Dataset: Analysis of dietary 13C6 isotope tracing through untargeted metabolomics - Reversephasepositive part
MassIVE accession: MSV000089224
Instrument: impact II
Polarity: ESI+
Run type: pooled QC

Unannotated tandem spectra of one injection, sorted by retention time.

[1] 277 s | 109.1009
#M/Z, height
55.9334, 0.411
57.9337, 0.254
59.9299, 0.081
68.9926, 0.139
72.9359, 0.225
77.9977, 0.738
78.9981, 0.460
79.9960, 0.044
80.9376, 0.057
81.9364, 0.290
82.9956, 0.397
83.9957, 0.169
86.0046, 0.172
87.0031, 1.000
88.0036, 0.677
88.9999, 0.083
93.0013, 0.052
97.0080, 0.262
97.9986, 0.109
99.9471, 0.133

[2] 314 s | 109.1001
#M/Z, height
55.9335, 0.289
57.9336, 0.353
59.9290, 0.123
68.9920, 0.140
72.9359, 0.205
77.0004, 0.080
77.9976, 0.572
78.9979, 0.451
79.9952, 0.097
81.9363, 0.127
82.9951, 0.258
83.9954, 0.134
86.0052, 0.102
87.0028, 1.000
88.0033, 0.476
89.0019, 0.109
96.0084, 0.127
97.0087, 0.332
98.0011, 0.102
98.9601, 0.079
99.9463, 0.090
106.0140, 0.059

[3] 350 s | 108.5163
#M/Z, height
55.9332, 0.370
57.9340, 0.547
67.9336, 0.058
68.9923, 0.141
69.9937, 0.060
72.9361, 0.275
76.9996, 0.093
77.9979, 0.898
78.9975, 0.410
79.9955, 0.090
81.9363, 0.228
82.9958, 0.312
83.9969, 0.172
87.0030, 1.000
88.0035, 0.653
89.0011, 0.092
96.0083, 0.205
97.0087, 0.343
97.9986, 0.216
98.9600, 0.071
99.9474, 0.111
106.0141, 0.055

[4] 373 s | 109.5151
#M/Z, height
55.9335, 0.272
57.9340, 0.636
59.9295, 0.247
68.9930, 0.119
72.9356, 0.187
77.9980, 0.633
78.9982, 0.447
79.9950, 0.091
81.9352, 0.162
82.9957, 0.148
83.9961, 0.305
87.0032, 0.877
88.0031, 1.000
89.0011, 0.244
93.0021, 0.075
93.9978, 0.066
96.0080, 0.060
97.0087, 0.464
98.0003, 0.276
98.9607, 0.079
98.9971, 0.124
99.9465, 0.111

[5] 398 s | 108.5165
#M/Z, height
55.9336, 0.277
57.9338, 0.677
59.9291, 0.120
68.9927, 0.088
70.9894, 0.105
72.9360, 0.168
74.9965, 0.082
77.9974, 0.555
78.9980, 0.603
79.9953, 0.081
81.9362, 0.234
82.9958, 0.333
83.9962, 0.241
86.0061, 0.078
87.0029, 1.000
88.0034, 0.793
89.0019, 0.118
93.0003, 0.116
96.0083, 0.141
97.0080, 0.484
97.9987, 0.333
106.0138, 0.118

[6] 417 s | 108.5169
#M/Z, height
54.9369, 0.053
55.9333, 0.121
57.9338, 0.811
59.9301, 0.049
67.9340, 0.049
68.9927, 0.083
72.9354, 0.153
77.9978, 0.333
78.9980, 0.586
79.9960, 0.070
81.9362, 0.214
82.9956, 0.149
83.9958, 0.204
87.0030, 0.549
88.0032, 1.000
89.0008, 0.109
93.0019, 0.074
96.0079, 0.136
97.0088, 0.434
97.9996, 0.272
99.9460, 0.087
106.0137, 0.086

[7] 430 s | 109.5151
#M/Z, height
55.9335, 0.129
57.9338, 0.901
59.9294, 0.283
72.9360, 0.108
77.9978, 0.338
78.9980, 0.631
79.9959, 0.217
81.9365, 0.095
82.9950, 0.098
83.9955, 0.260
84.9925, 0.074
87.0027, 0.312
88.0030, 1.000
89.0009, 0.344
93.0012, 0.105
96.0091, 0.072
97.0082, 0.669
97.9999, 0.296
98.9603, 0.098
98.9966, 0.069
99.9473, 0.070
106.0142, 0.097

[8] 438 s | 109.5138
#M/Z, height
55.9334, 0.148
57.9339, 0.801
59.9289, 0.237
65.9912, 0.075
72.9357, 0.070
77.9976, 0.229
78.9977, 0.590
79.9955, 0.192
81.9371, 0.078
82.9952, 0.104
83.9956, 0.236
84.9940, 0.068
87.0029, 0.375
88.0031, 1.000
89.0010, 0.367
93.0007, 0.095
93.9993, 0.073
96.0086, 0.069
97.0085, 0.416
98.0003, 0.289
98.9966, 0.084
106.0136, 0.092

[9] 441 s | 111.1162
#M/Z, height
55.9335, 0.124
57.9338, 0.803
59.9294, 0.303
72.9363, 0.113
77.9976, 0.181
78.9978, 0.651
79.9960, 0.237
80.9951, 0.048
81.9363, 0.072
82.9950, 0.052
83.9958, 0.321
84.9937, 0.057
87.0032, 0.308
88.0033, 1.000
89.0011, 0.357
89.9996, 0.053
93.0003, 0.087
97.0089, 0.419
97.9996, 0.339
98.9595, 0.080
98.9977, 0.069
106.0138, 0.071

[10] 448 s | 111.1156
#M/Z, height
55.9334, 0.075
57.9339, 0.437
59.9291, 0.194
72.9356, 0.062
77.9977, 0.159
78.9977, 0.506
79.9956, 0.214
81.9362, 0.062
82.9957, 0.052
83.9959, 0.271
84.9449, 0.051
84.9928, 0.065
87.0030, 0.228
88.0030, 1.000
89.0009, 0.285
93.0011, 0.101
93.9987, 0.040
96.0076, 0.043
97.0083, 0.389
98.0006, 0.278
98.9599, 0.070
98.9971, 0.085

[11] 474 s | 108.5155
#M/Z, height
55.9335, 0.037
57.9339, 0.419
59.9291, 0.045
72.9360, 0.042
77.9980, 0.137
78.9981, 0.737
79.9958, 0.074
82.9957, 0.069
83.9959, 0.330
84.9933, 0.035
87.0032, 0.215
88.0033, 1.000
89.0010, 0.116
93.0011, 0.084
97.0087, 0.418
97.9991, 0.247
98.9598, 0.061
98.9963, 0.042
106.0141, 0.051

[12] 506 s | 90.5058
#M/Z, height
55.9322, 0.050
57.9338, 1.000
59.9295, 0.190
61.9264, 0.069
74.9965, 0.098
77.9968, 0.061
78.9976, 0.088
79.9949, 0.130
82.9964, 0.063
84.9457, 0.079
88.0034, 0.351
89.0013, 0.087

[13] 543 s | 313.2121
#M/Z, height
77.0376, 0.119
91.0538, 0.043
105.0324, 0.699
106.0358, 0.038
149.0582, 1.000
150.0600, 0.043
313.2123, 0.170

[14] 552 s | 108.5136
#M/Z, height
57.9339, 0.765
59.9294, 0.098
74.9965, 0.032
78.9978, 0.687
79.9956, 0.061
83.9956, 0.234
84.9935, 0.075
87.0029, 0.049
88.0031, 1.000
89.0008, 0.129
93.0010, 0.074
97.0085, 0.427
97.9996, 0.239
98.9599, 0.084
98.9959, 0.045
106.0140, 0.086

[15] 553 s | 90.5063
#M/Z, height
55.9333, 0.064
57.9340, 1.000
59.9295, 0.382
65.9913, 0.068
78.9976, 0.202
83.9379, 0.056
84.0018, 0.053
84.9444, 0.095
87.0035, 0.054
88.0031, 0.442
89.0006, 0.181

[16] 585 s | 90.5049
#M/Z, height
54.9370, 0.152
57.9339, 1.000
59.9289, 0.311
61.9275, 0.082
65.9907, 0.068
78.9983, 0.117
79.9953, 0.157
88.0034, 0.243

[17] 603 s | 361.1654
#M/Z, height
77.0370, 0.049
105.0322, 0.907
106.0368, 0.054
163.0737, 1.000
164.0773, 0.116

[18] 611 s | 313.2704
#M/Z, height
77.0372, 0.215
91.0525, 0.053
105.0324, 0.738
149.0579, 1.000
150.0609, 0.045

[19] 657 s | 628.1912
#M/Z, height
73.0457, 0.497
149.0435, 0.105
207.0296, 0.204
208.0317, 0.063
223.0614, 0.572
224.0628, 0.090
225.0414, 0.164
266.9968, 0.274
267.9986, 0.075
281.0490, 0.238
282.0488, 0.080
285.0075, 0.151
297.0805, 0.132
299.0582, 0.151
341.0148, 0.076
355.0674, 0.284
356.0689, 0.108
371.0984, 1.000
372.0984, 0.308
373.0978, 0.112
445.1172, 0.165
446.1180, 0.057

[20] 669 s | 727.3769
#M/Z, height
184.0715, 0.139
337.1012, 1.000
338.1060, 0.185
339.1085, 0.034

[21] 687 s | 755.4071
#M/Z, height
184.0719, 0.143
337.1019, 1.000
338.1054, 0.170

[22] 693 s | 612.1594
#M/Z, height
73.0455, 0.234
207.0303, 0.487
208.0319, 0.071
209.0291, 0.061
223.0614, 0.675
224.0629, 0.125
225.0414, 0.333
226.0429, 0.066
266.9976, 0.123
281.0486, 0.724
282.0497, 0.167
283.0470, 0.103
285.0088, 0.089
297.0793, 1.000
298.0787, 0.224
299.0592, 0.552
300.0600, 0.123
355.0675, 0.475
356.0667, 0.108
357.0623, 0.079
371.0963, 0.112
373.0761, 0.159

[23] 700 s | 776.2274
#M/Z, height
73.0453, 0.535
147.0634, 0.146
149.0431, 0.231
184.0720, 0.142
207.0303, 0.190
223.0610, 0.508
266.9968, 0.296
281.0490, 0.712
282.0503, 0.148
285.0073, 0.146
297.0796, 0.320
299.0584, 0.338
341.0161, 0.416
355.0666, 1.000
356.0689, 0.269
357.0662, 0.151
359.0262, 0.233
371.0981, 0.959
372.0968, 0.225
445.1168, 0.383
446.1188, 0.161
776.2274, 0.301

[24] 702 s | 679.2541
#M/Z, height
337.1015, 0.445
338.1057, 0.091
365.1333, 1.000
366.1362, 0.188

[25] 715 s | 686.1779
#M/Z, height
73.0459, 0.253
207.0303, 0.225
223.0609, 0.533
224.0635, 0.053
225.0423, 0.195
266.9974, 0.190
281.0497, 0.509
282.0499, 0.143
285.0065, 0.132
297.0804, 0.285
298.0805, 0.048
299.0600, 0.225
337.1043, 0.054
355.0680, 0.649
356.0667, 0.150
371.0984, 1.000
372.0997, 0.354
373.0870, 0.098
374.0786, 0.059
429.0826, 0.050
447.0962, 0.052
686.1785, 0.099

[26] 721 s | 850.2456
#M/Z, height
73.0458, 0.431
147.0650, 0.138
207.0287, 0.151
223.0618, 0.586
225.0416, 0.156
266.9955, 0.233
281.0486, 0.484
282.0496, 0.154
285.0080, 0.181
297.0797, 0.131
299.0600, 0.192
341.0157, 0.435
342.0173, 0.171
355.0663, 1.000
356.0672, 0.480
357.0667, 0.131
371.0982, 0.549
372.0996, 0.219
429.0841, 0.242
445.1174, 0.242
815.2134, 0.151
850.2487, 0.273

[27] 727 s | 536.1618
#M/Z, height
73.0459, 0.407
147.0641, 0.557
149.0438, 0.384
207.0297, 0.157
221.0816, 0.171
225.0388, 0.082
265.0176, 0.119
281.0495, 1.000
282.0497, 0.248
283.0442, 0.178
299.0590, 0.554
300.0574, 0.180
326.9634, 0.123
341.0153, 0.085
344.9753, 0.139
415.0370, 0.087
503.1039, 0.245
504.1054, 0.201
505.1007, 0.097
519.1366, 0.199
520.1379, 0.111
536.1609, 0.220

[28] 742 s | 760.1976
#M/Z, height
73.0460, 0.265
184.0717, 1.000
207.0312, 0.131
223.0614, 0.332
224.0643, 0.112
266.9965, 0.213
281.0485, 0.254
282.0518, 0.080
285.0051, 0.122
299.0589, 0.192
300.0577, 0.064
341.0142, 0.095
355.0685, 0.395
356.0662, 0.076
360.0244, 0.063
371.0998, 0.623
372.0973, 0.214
373.0870, 0.082
445.1184, 0.150
447.0800, 0.079
758.5570, 0.090
760.1954, 0.111

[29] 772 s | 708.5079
#M/Z, height
184.0708, 0.066
337.1053, 0.046
365.1336, 1.000
366.1381, 0.209
367.1370, 0.042
439.1985, 0.067
495.2618, 0.137
496.2689, 0.072
551.3250, 0.095
552.3271, 0.039
607.3867, 0.034
663.4523, 0.079
664.4578, 0.044
708.5069, 0.129

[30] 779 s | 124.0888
#M/Z, height
42.0329, 0.658
62.9284, 0.049
83.0587, 0.049
122.0958, 0.118
124.0855, 1.000

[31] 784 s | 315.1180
#M/Z, height
77.0382, 0.101
105.0323, 0.644
106.0365, 0.117
149.0577, 1.000
150.0613, 0.160
312.3209, 0.036

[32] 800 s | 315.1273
#M/Z, height
77.0370, 0.112
87.0434, 0.037
91.0541, 0.040
105.0321, 0.631
149.0588, 1.000
150.0620, 0.193
256.2613, 0.038

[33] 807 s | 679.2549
#M/Z, height
337.1022, 0.425
338.1066, 0.090
365.1338, 1.000
366.1371, 0.177

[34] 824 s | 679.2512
#M/Z, height
337.1020, 0.473
338.1054, 0.073
365.1335, 1.000
366.1373, 0.185

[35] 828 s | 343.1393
#M/Z, height
100.0751, 0.100
105.0324, 1.000
106.0355, 0.087
163.0738, 0.914
164.0760, 0.069
341.1245, 0.050
341.2626, 0.075

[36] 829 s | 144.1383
#M/Z, height
57.0684, 0.056
62.9282, 0.745
64.9261, 0.167
71.0476, 0.089
85.0753, 0.037
88.0746, 1.000
89.0758, 0.034
103.9547, 0.395
105.9524, 0.080
121.9647, 0.323
123.9623, 0.114
131.9608, 0.504
133.9590, 0.117

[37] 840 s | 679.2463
#M/Z, height
337.1025, 0.504
338.1064, 0.087
365.1335, 1.000
366.1372, 0.185

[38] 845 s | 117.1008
#M/Z, height
43.0167, 0.112
57.0691, 0.229
58.0619, 0.038
60.0436, 1.000

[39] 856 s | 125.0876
#M/Z, height
42.0330, 1.000
83.0580, 0.126
95.0604, 0.084
107.0711, 0.050
125.0881, 0.132

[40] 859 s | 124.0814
#M/Z, height
42.0331, 1.000
83.0588, 0.163
95.0604, 0.050
122.0943, 0.114

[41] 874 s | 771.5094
#M/Z, height
71.0844, 0.036
86.0953, 0.032
95.0842, 0.049
109.1003, 0.037
146.9811, 0.043
176.9890, 0.032
184.0714, 0.642
185.0745, 0.043
195.0006, 1.000
196.0045, 0.047
577.5162, 0.075
578.5181, 0.041
579.5231, 0.038
627.5261, 0.031
628.5299, 0.041
768.5524, 0.040
769.5539, 0.042
769.5859, 0.031
771.5093, 0.382

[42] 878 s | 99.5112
#M/Z, height
42.0333, 0.084
57.9339, 0.753
59.9293, 0.293
61.9267, 0.085
69.9934, 0.065
74.9367, 0.257
76.9319, 0.085
78.9982, 0.592
79.9947, 0.101
83.9958, 0.460
84.9434, 0.062
84.9931, 0.263
85.9913, 0.057
86.9413, 0.047
88.0028, 1.000
88.0238, 0.050
89.0008, 0.439
90.0016, 0.071
92.9999, 0.068
94.0007, 0.055
97.0088, 0.226
97.9993, 0.626

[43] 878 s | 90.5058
#M/Z, height
57.9337, 1.000
59.9292, 0.373
61.9267, 0.061
78.9985, 0.236
83.9351, 0.036
84.9452, 0.046
86.9405, 0.033
88.0030, 0.228
89.0010, 0.058

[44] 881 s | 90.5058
#M/Z, height
57.9337, 1.000
59.9291, 0.387
60.9295, 0.035
61.9264, 0.049
65.9916, 0.063
74.9971, 0.034
78.9977, 0.124
83.9367, 0.036
83.9959, 0.049
84.9446, 0.049
88.0030, 0.171
89.0007, 0.144

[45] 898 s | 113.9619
#M/Z, height
55.9333, 0.145
57.9337, 0.677
59.9290, 0.364
61.9270, 0.053
67.9334, 0.053
72.9359, 0.485
78.9976, 0.542
79.9949, 0.209
80.9945, 0.043
81.9950, 0.045
83.9954, 0.265
84.9930, 0.112
88.0030, 1.000
89.0009, 0.473
90.9999, 0.045
93.0007, 0.086
97.0084, 0.337
98.0004, 0.200
98.9602, 0.055
98.9970, 0.154
106.0135, 0.055
113.9619, 0.039

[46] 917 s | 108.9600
#M/Z, height
55.9334, 0.401
57.9340, 0.057
68.9925, 0.138
72.9360, 0.271
77.0000, 0.063
77.9976, 0.782
78.9979, 0.058
81.9363, 0.299
82.9954, 0.310
86.0056, 0.074
87.0030, 1.000
88.0032, 0.102
96.0082, 0.190
96.9988, 0.083
99.9466, 0.134
108.9570, 0.038

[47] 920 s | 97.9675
#M/Z, height
42.0334, 0.080
53.9381, 0.047
55.9334, 0.703
56.9410, 0.223
57.9336, 0.213
59.9288, 0.067
68.9921, 0.167
70.9413, 0.042
71.9292, 0.081
71.9523, 0.049
72.9360, 0.640
76.9313, 0.044
77.0002, 0.061
77.9975, 0.620
78.9982, 0.111
79.9964, 0.091
81.9355, 0.237
82.9957, 0.203
83.9968, 0.044
87.0028, 1.000
88.0033, 0.120
96.0081, 0.187

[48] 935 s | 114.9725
#M/Z, height
55.9330, 0.332
58.0650, 0.052
59.9294, 0.358
60.9295, 0.046
61.9275, 0.061
67.9338, 0.172
70.9419, 0.067
72.9359, 1.000
79.9952, 0.145
84.9925, 0.122
89.0011, 0.415
90.0003, 0.087
98.0066, 0.172
98.9972, 0.122
100.9423, 0.075
108.9606, 0.070

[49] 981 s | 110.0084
#M/Z, height
42.0331, 0.049
53.9389, 0.049
55.9335, 0.261
57.9331, 0.143
59.9295, 0.087
68.9919, 0.145
72.9356, 0.198
77.9977, 0.486
78.9978, 0.167
81.9355, 0.180
82.9958, 0.301
84.9921, 0.041
86.0057, 0.053
87.0027, 1.000
88.0031, 0.188
89.0001, 0.108
95.0093, 0.051
96.0087, 0.128
97.0004, 0.078
98.0003, 0.048
99.9470, 0.088
